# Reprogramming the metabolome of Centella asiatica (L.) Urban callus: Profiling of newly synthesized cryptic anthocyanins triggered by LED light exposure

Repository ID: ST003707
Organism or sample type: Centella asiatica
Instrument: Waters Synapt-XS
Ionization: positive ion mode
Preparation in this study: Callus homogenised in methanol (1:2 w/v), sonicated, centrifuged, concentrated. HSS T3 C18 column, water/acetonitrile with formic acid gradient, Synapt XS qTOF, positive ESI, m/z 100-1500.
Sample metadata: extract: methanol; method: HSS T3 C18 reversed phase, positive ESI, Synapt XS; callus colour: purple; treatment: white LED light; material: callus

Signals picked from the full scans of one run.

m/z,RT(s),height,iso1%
607.273,342,1.9e2,-
224.146,342,2.1e2,-
228.589,342,2.0e2,-
627.210,342,2.2e2,-
434.262,343,3.3e2,-
617.217,344,3.9e2,-
458.173,344,3.5e2,-
561.224,344,2.9e2,-
470.155,344,2.1e2,-
907.341,344,4.9e2,52
627.205,344,4.1e2,30
927.283,344,2.2e2,49
543.196,344,2.2e2,-
461.668,344,2.2e2,-
334.087,344,2.0e2,-
804.263,344,1.9e2,-
601.740,344,1.9e2,-
457.177,344,4.5e2,-
937.302,344,2.5e2,-
615.715,344,2.2e2,-
319.116,344,2.2e2,-
908.320,344,2.2e2,38
470.145,344,1.8e2,-
617.204,345,5.4e2,55
340.189,345,5.0e2,-
616.210,345,4.4e2,53
600.228,345,3.1e2,-
601.224,345,3.1e2,-
145.060,345,2.4e2,-
642.165,345,4.5e2,-
334.617,345,4.4e2,-
266.110,345,4.3e2,-
543.201,345,3.7e2,-
608.283,345,3.2e2,-
458.180,345,2.5e2,44
295.123,345,2.5e2,-
589.246,345,2.5e2,32
755.297,345,2.4e2,-
213.056,345,2.1e2,-
314.105,345,2.0e2,-
908.336,345,2.0e2,-
543.209,345,3.4e2,-
657.205,345,2.2e2,40
617.214,345,4.2e2,63
633.167,345,4.1e2,-
600.238,345,3.2e2,67
384.185,345,2.5e2,-
618.707,345,2.0e2,-
600.751,345,2.0e2,-
461.163,346,5.3e2,-
601.230,346,3.1e2,34
631.217,346,1.9e2,-
358.141,346,5.0e2,-
907.332,346,4.7e2,-
633.173,346,4.4e2,-
615.703,346,1.8e2,-
616.716,346,2.1e2,-
643.168,346,1.8e2,-
246.119,346,2.2e2,-
158.017,347,2.3e2,-
657.193,347,1.9e2,-
356.185,347,5.0e2,-
316.110,347,2.6e2,-
610.230,347,2.3e2,-
633.164,347,4.1e2,43
927.292,347,2.9e2,-
195.084,347,2.5e2,-
631.203,347,1.8e2,-
509.240,347,4.1e2,25
936.258,347,3.2e2,-
195.081,347,2.7e2,-
187.142,347,1.9e2,-
470.149,347,1.8e2,-
197.109,347,3.9e2,-
936.305,347,3.6e2,-
228.588,347,2.8e2,-
216.124,348,2.2e2,-
383.111,348,2.0e2,-
363.196,348,2.0e2,-
543.194,348,1.8e2,-
197.113,349,2.2e2,-
461.158,349,2.8e2,-
224.144,349,2.5e2,-
194.132,349,1.9e2,-
171.162,349,2.3e2,-
158.017,350,1.8e2,-
316.106,350,1.9e2,-
158.976,350,3.0e2,-
194.135,350,2.4e2,-
171.165,350,2.0e2,-
245.123,350,1.8e2,-
279.183,350,2.0e2,-
389.073,351,3.4e2,-
369.179,351,1.9e2,-
633.180,351,1.8e2,-
304.175,351,3.0e2,-
280.119,351,2.8e2,-
224.147,351,2.2e2,-
396.135,351,2.9e2,-
363.200,351,1.9e2,-
247.150,351,5.0e2,-
361.191,351,4.3e2,-
461.666,352,3.0e2,-
657.193,352,2.1e2,-
470.652,352,1.8e2,-
295.118,352,1.8e2,-
929.297,352,1.8e2,-
314.100,352,5.0e2,-
453.177,352,4.8e2,43
454.177,352,2.9e2,-
224.031,352,2.3e2,-
469.653,352,2.3e2,-
657.205,352,2.1e2,-
633.160,352,2.0e2,-
470.659,352,2.0e2,-
355.166,352,2.0e2,-
199.125,352,1.8e2,-
617.209,352,5.2e2,-
396.127,352,3.5e2,-
762.771,352,1.9e2,77
471.154,352,3.0e2,53
297.084,352,2.8e2,-
266.114,352,2.2e2,-
643.180,352,2.2e2,-
609.726,352,2.1e2,56
601.231,352,1.9e2,48
245.116,352,1.8e2,-
356.185,353,5.6e2,-
928.317,353,3.8e2,55
616.212,353,3.7e2,76
937.264,353,2.8e2,76
393.113,353,2.6e2,-
354.165,353,2.0e2,-
489.156,353,3.6e2,-
755.285,353,2.4e2,-
417.134,353,1.9e2,-
590.254,353,4.8e2,-
314.107,353,3.2e2,-
295.122,353,2.0e2,-
745.217,353,1.8e2,-
489.168,353,4.6e2,-
235.080,353,3.7e2,-
510.131,353,2.2e2,-
928.293,354,4.7e2,-
259.064,354,2.8e2,-
297.089,354,2.3e2,-
412.219,354,2.0e2,-
326.171,354,1.9e2,-
618.210,354,2.3e2,-
745.236,354,2.2e2,-
507.180,354,5.2e2,30
291.117,354,3.6e2,-
482.151,354,2.9e2,23
322.094,354,2.0e2,-
293.087,354,1.8e2,-
189.058,354,5.8e2,-
233.076,354,5.6e2,-
214.062,354,4.7e2,-
335.088,354,3.8e2,-
253.092,354,3.1e2,-
193.065,354,2.4e2,-
574.226,354,2.4e2,-
293.092,354,2.2e2,-
311.105,354,2.1e2,-
929.295,355,2.2e2,-
359.117,355,2.1e2,-
334.101,355,2.0e2,-
145.061,355,3.0e2,-
500.160,355,3.0e2,24
266.109,355,2.3e2,-
616.232,355,2.2e2,-
285.084,355,1.9e2,-
755.287,355,2.4e2,89
319.117,355,4.3e2,-
297.085,355,2.9e2,-
284.149,355,2.4e2,-
574.217,355,2.2e2,-
217.070,355,1.9e2,-
354.170,356,2.4e2,-
464.186,356,1.9e2,-
384.194,356,1.8e2,-
617.222,356,3.6e2,-
545.222,356,3.0e2,-
444.174,356,2.6e2,-
471.153,356,2.5e2,-
360.124,356,2.3e2,-
561.233,356,2.3e2,44
308.201,356,1.8e2,-
417.142,356,1.8e2,-
508.175,356,1.8e2,-
221.140,356,4.7e2,-
470.150,356,4.7e2,-
642.179,356,4.4e2,-
642.158,356,3.7e2,-
414.271,356,2.4e2,-
609.229,356,4.1e2,-
181.065,356,2.8e2,-
414.265,356,2.2e2,-
545.205,357,3.4e2,-
616.704,357,2.7e2,-
222.139,357,2.0e2,-
266.113,357,1.8e2,-
937.295,357,4.3e2,50
616.216,357,4.1e2,-
445.128,357,2.4e2,-
500.158,357,1.9e2,-
326.176,357,1.8e2,-
475.203,357,1.8e2,-
612.247,357,3.1e2,-
384.182,357,2.9e2,-
617.716,357,2.8e2,-
590.248,357,2.8e2,-
591.255,357,2.1e2,-
565.189,357,2.0e2,-
482.138,357,1.9e2,-
937.314,357,3.7e2,57
612.230,357,3.3e2,-
600.225,357,3.0e2,-
633.179,357,1.8e2,-
162.073,358,4.1e2,-
358.144,358,2.5e2,-
908.354,358,2.4e2,-
444.169,358,2.4e2,-
412.217,358,1.9e2,-
642.166,358,4.6e2,44
617.212,358,3.7e2,-
928.273,358,3.5e2,-
574.206,358,2.4e2,-
471.148,358,2.1e2,54
643.186,358,2.0e2,-
207.067,358,2.0e2,-
470.652,358,1.8e2,-
178.065,358,4.5e2,-
444.182,358,2.3e2,-
475.217,358,2.0e2,-
510.137,358,1.8e2,-
643.153,358,1.8e2,-
927.279,359,5.7e2,-
544.209,359,5.1e2,-
461.664,359,2.2e2,-
202.125,359,1.8e2,-
929.284,359,2.0e2,-
314.104,359,4.2e2,-
203.158,359,2.6e2,-
470.158,359,2.0e2,-
475.226,359,1.8e2,-
612.238,359,3.0e2,-
334.087,360,2.5e2,-
187.555,360,2.2e2,-
335.081,360,2.0e2,-
389.072,360,3.7e2,-
469.150,360,2.0e2,-
608.720,360,2.5e2,-
242.206,361,4.7e2,-
354.309,361,2.0e2,-
207.066,361,1.8e2,-
195.130,361,2.0e2,-
208.073,361,3.3e2,-
242.208,361,5.0e2,-
384.151,361,2.2e2,-
498.156,362,1.8e2,-
907.357,362,1.8e2,-
213.142,362,5.2e2,-
171.165,362,2.1e2,-
354.321,362,1.8e2,-
158.973,362,2.6e2,-
279.158,363,2.5e2,-
611.233,363,4.0e2,-
256.156,363,1.8e2,-
389.074,363,3.2e2,-
378.212,363,2.3e2,-
276.192,364,2.9e2,-
340.186,365,2.0e2,-
200.010,366,2.5e2,-
176.092,366,2.1e2,-
187.143,366,2.4e2,-
398.178,367,2.5e2,-
158.018,367,2.3e2,-
247.151,367,5.4e2,-
359.117,367,1.9e2,-
308.196,367,2.8e2,-
359.130,367,2.3e2,-
277.116,368,2.8e2,-
460.236,368,3.0e2,-
354.313,369,1.8e2,-
200.006,369,4.1e2,-
171.163,369,2.5e2,-
174.145,369,1.8e2,-
415.150,369,1.8e2,-
325.177,369,2.8e2,-
224.145,369,2.1e2,-
459.223,369,1.9e2,-
280.120,370,2.5e2,-
187.146,370,2.3e2,-
430.175,370,2.1e2,-
351.207,371,1.9e2,-
430.164,372,2.5e2,-
229.140,372,2.5e2,-
200.009,372,3.1e2,-
266.137,373,3.4e2,-
191.013,373,1.9e2,-
280.122,374,2.8e2,-
171.164,374,2.6e2,-
313.156,374,2.9e2,-
191.009,374,2.7e2,-
280.118,374,2.5e2,-
195.136,374,2.4e2,-
378.205,374,2.3e2,-
199.200,374,1.8e2,-
195.140,375,2.1e2,-
217.125,375,2.3e2,-
313.159,375,2.1e2,-
386.252,375,2.0e2,-
247.150,377,2.5e2,-
355.263,377,2.5e2,-
432.261,377,2.1e2,-
144.092,377,5.2e2,-
146.073,377,4.2e2,-
247.147,377,2.0e2,-
823.374,378,2.4e2,-
170.075,378,5.6e2,-
228.155,378,4.8e2,-
409.222,378,4.0e2,36
500.239,378,3.2e2,-
194.134,378,2.9e2,-
661.294,378,2.5e2,50
159.106,378,4.8e2,-
158.016,378,3.0e2,-
355.271,378,2.1e2,-
565.217,378,5.1e2,-
360.210,379,2.8e2,-
661.317,379,1.8e2,39
187.144,379,2.1e2,-
566.219,379,1.9e2,-
246.144,379,3.5e2,-
357.243,379,3.2e2,-
194.138,381,1.8e2,-
285.122,381,3.6e2,-
270.218,381,3.0e2,-
181.103,381,2.9e2,-
357.192,382,4.4e2,-
217.128,382,1.9e2,-
358.130,382,1.8e2,-
304.138,382,5.1e2,-
358.137,382,1.9e2,-
699.296,382,1.9e2,-
400.222,383,3.5e2,-
209.572,383,2.8e2,-
280.117,383,2.6e2,-
199.116,383,2.2e2,-
354.313,383,1.8e2,-
433.107,383,1.8e2,-
382.206,383,1.9e2,-
195.142,383,2.0e2,-
224.150,384,3.3e2,-
158.015,384,3.2e2,-
195.137,384,1.8e2,-
158.018,385,2.0e2,-
217.124,385,2.6e2,-
375.102,385,2.0e2,-
322.151,386,1.8e2,-
270.217,386,4.8e2,-
311.155,386,5.0e2,-
362.142,386,3.7e2,-
360.122,386,1.9e2,-
224.146,386,2.9e2,-
470.175,386,1.9e2,-
312.156,387,3.6e2,-
311.150,387,5.3e2,-
180.165,388,4.4e2,-
290.114,388,3.9e2,-
158.016,388,3.2e2,-
187.143,388,2.8e2,-
261.114,388,2.4e2,-
304.204,388,2.5e2,-
171.164,388,3.5e2,-
330.206,388,1.9e2,-
377.121,389,1.9e2,-
355.132,389,1.8e2,-
234.152,390,3.6e2,-
453.251,390,2.2e2,-
247.186,390,1.8e2,-
224.148,391,2.8e2,-
354.319,391,1.8e2,-
317.111,391,2.8e2,-
280.120,391,2.6e2,-
187.139,392,3.0e2,-
279.183,392,2.4e2,-
158.016,392,2.1e2,-
213.096,393,2.3e2,-
247.128,393,2.4e2,-
400.212,393,2.2e2,-
354.312,393,2.1e2,-
205.112,393,1.8e2,-
359.129,393,4.3e2,-
224.150,393,3.1e2,-
211.127,394,4.8e2,-
230.138,394,2.6e2,-
367.086,394,3.4e2,-
322.149,395,4.4e2,-
